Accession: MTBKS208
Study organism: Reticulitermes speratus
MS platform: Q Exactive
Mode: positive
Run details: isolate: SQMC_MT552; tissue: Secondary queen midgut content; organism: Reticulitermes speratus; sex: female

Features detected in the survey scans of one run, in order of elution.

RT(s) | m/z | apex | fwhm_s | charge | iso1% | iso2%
1403 | 726.450 | 6.6e4 | 10 | 1 | 39 | -
1403 | 297.082 | 2.1e4 | 50 | - | - | -
1405 | 483.377 | 4.0e4 | 17 | - | - | -
1405 | 412.342 | 3.5e4 | 8 | - | - | -
1405 | 441.888 | 3.3e4 | 17 | - | - | -
1405 | 306.894 | 2.6e4 | 65 | - | - | -
1405 | 794.325 | 2.3e4 | 20 | - | - | -
1406 | 595.505 | 4.2e4 | 12 | - | - | -
1406 | 828.517 | 2.3e4 | 22 | - | - | -
1408 | 252.882 | 2.3e4 | 116 | - | - | -
1409 | 386.399 | 3.2e4 | 18 | - | - | -
1411 | 629.477 | 2.3e4 | 11 | - | - | -
1412 | 385.220 | 2.6e4 | 67 | - | - | -
1416 | 633.461 | 3.5e4 | 7 | - | - | -
1419 | 461.363 | 3.0e4 | 15 | - | - | -
1419 | 614.484 | 2.4e4 | 115 | - | - | -
1419 | 313.143 | 2.2e4 | 17 | - | - | -
1422 | 676.298 | 2.2e4 | 15 | - | - | -
1426 | 342.963 | 3.4e4 | 15 | - | - | -
1428 | 688.500 | 4.0e4 | 21 | - | - | -
1429 | 860.667 | 4.2e4 | 13 | 1 | 47 | -
1429 | 361.913 | 2.1e4 | 8 | - | - | -
1432 | 653.415 | 2.3e4 | 47 | - | - | -
1434 | 415.357 | 2.4e4 | 8 | - | - | -
1434 | 315.141 | 2.4e4 | 72 | - | - | -
1436 | 573.900 | 1.1e5 | 7 | - | - | -
1436 | 513.842 | 2.9e4 | 41 | - | - | -
1436 | 281.100 | 2.3e4 | 21 | - | - | -
1439 | 304.266 | 4.5e4 | 12 | - | - | -
1441 | 324.326 | 7.4e4 | 13 | 1 | 23 | -
1441 | 570.457 | 2.7e4 | 38 | - | - | -
1442 | 816.642 | 4.0e4 | 11 | 1 | 63 | -
1442 | 225.102 | 3.5e4 | 172 | - | - | -
1442 | 412.342 | 3.2e4 | 11 | - | - | -
1442 | 740.464 | 3.1e4 | 176 | - | - | -
1442 | 715.411 | 2.3e4 | 6 | - | - | -
1444 | 533.340 | 7.4e4 | 21 | 1 | 36 | -
1446 | 490.306 | 6.5e4 | 8 | - | - | -
1446 | 473.282 | 6.2e4 | 9 | - | - | -
1446 | 254.881 | 2.9e4 | 22 | - | - | -
